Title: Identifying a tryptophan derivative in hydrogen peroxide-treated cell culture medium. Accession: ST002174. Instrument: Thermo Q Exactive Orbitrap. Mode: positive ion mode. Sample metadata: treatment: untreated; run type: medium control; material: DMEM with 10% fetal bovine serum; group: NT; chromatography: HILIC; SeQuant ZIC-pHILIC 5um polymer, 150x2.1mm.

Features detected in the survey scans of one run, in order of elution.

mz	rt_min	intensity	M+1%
382.7946	25.50	3.8e4	-
444.7950	25.50	3.6e4	-
338.8047	25.50	3.6e4	-
124.0413	25.50	3.4e4	-
606.7517	25.50	3.0e4	-
160.8650	25.57	3.8e4	-
80.9543	25.60	1.0e5	-
161.9044	25.60	3.3e4	-
78.9688	25.60	2.6e4	-
94.9466	25.62	2.1e5	-
174.8862	25.65	3.3e4	-
94.9132	25.67	2.5e5	-
260.8567	25.67	2.5e5	-
94.9473	25.67	1.4e5	-
354.7786	25.67	8.2e4	-
322.8569	25.67	7.7e4	-
560.7252	25.67	4.3e4	-
436.7244	25.67	3.0e4	-
400.7666	25.67	2.8e4	-
243.9798	25.69	3.1e5	-
360.8126	25.69	2.1e5	-
538.7432	25.69	1.3e5	-
300.8105	25.69	1.3e5	-
252.0483	25.69	1.1e5	-
398.7685	25.69	8.5e4	-
140.9173	25.69	7.8e4	-
416.7405	25.69	6.3e4	-
362.8107	25.69	5.9e4	-
422.8130	25.69	5.6e4	-
212.8415	25.69	5.0e4	-
280.8268	25.69	3.3e4	-
174.8956	25.69	2.9e4	-
356.7767	25.69	2.8e4	-
218.8652	25.71	1.3e5	-
414.7423	25.71	1.2e5	-
160.9376	25.71	6.0e4	-
262.8547	25.71	5.8e4	-
452.6982	25.71	3.0e4	-
79.9902	25.73	1.5e5	-
178.9159	25.73	5.5e4	-
660.6816	25.73	4.7e4	-
318.7826	25.73	3.8e4	-
245.9781	25.73	3.7e4	-
514.6988	25.73	3.6e4	-
838.6113	25.73	2.9e4	-
235.9026	25.73	2.6e4	-
180.8710	25.75	3.2e5	-
234.8390	25.75	2.3e5	-
476.7428	25.75	2.3e5	5
438.7870	25.75	2.2e5	-
194.8764	25.75	2.1e5	10
198.9222	25.75	1.4e5	-
340.8289	25.75	1.4e5	-
638.6995	25.75	1.3e5	8
370.7526	25.75	1.3e5	-
250.8424	25.75	1.2e5	-
238.8748	25.75	1.2e5	-
98.9262	25.75	8.9e4	-
440.7849	25.75	8.6e4	-
234.8650	25.75	8.3e4	18
254.8640	25.75	6.6e4	-
137.9801	25.75	5.8e4	-
676.6554	25.75	5.7e4	-
372.7507	25.75	5.6e4	-
332.7878	25.75	5.1e4	-
522.7693	25.75	5.0e4	-
738.6552	25.75	4.9e4	-
212.1493	25.75	3.8e4	-
198.8980	25.75	3.8e4	-
578.6970	25.75	3.7e4	-
678.6535	25.75	3.3e4	-
240.8729	25.75	2.9e4	-
94.9129	25.77	2.6e5	-
176.8315	25.77	2.3e5	-
460.7688	25.77	9.4e4	-
288.0058	25.77	8.9e4	-
622.7257	25.77	7.9e4	-
576.6992	25.77	6.9e4	-
112.9315	25.77	5.9e4	-
540.7413	25.77	5.4e4	-
178.8288	25.77	5.2e4	-
96.9105	25.77	4.2e4	-
462.7667	25.77	3.8e4	-
380.7827	25.77	3.4e4	-
740.6531	25.77	3.3e4	-
336.8094	25.77	3.2e4	-
624.7233	25.77	3.2e4	-
776.6104	25.77	3.2e4	-
152.9198	25.80	6.6e4	-
94.8794	25.82	4.1e4	-
172.9191	25.84	1.2e5	-
94.9471	25.86	2.1e5	-
176.8334	25.86	8.9e4	-
153.9574	25.86	5.8e4	-
94.9466	25.92	1.4e5	-
124.0411	26.01	4.4e4	-
139.0499	26.06	4.6e4	-
212.0377	26.15	5.3e4	-
218.8914	26.15	3.9e4	-
252.0486	26.17	6.1e4	-
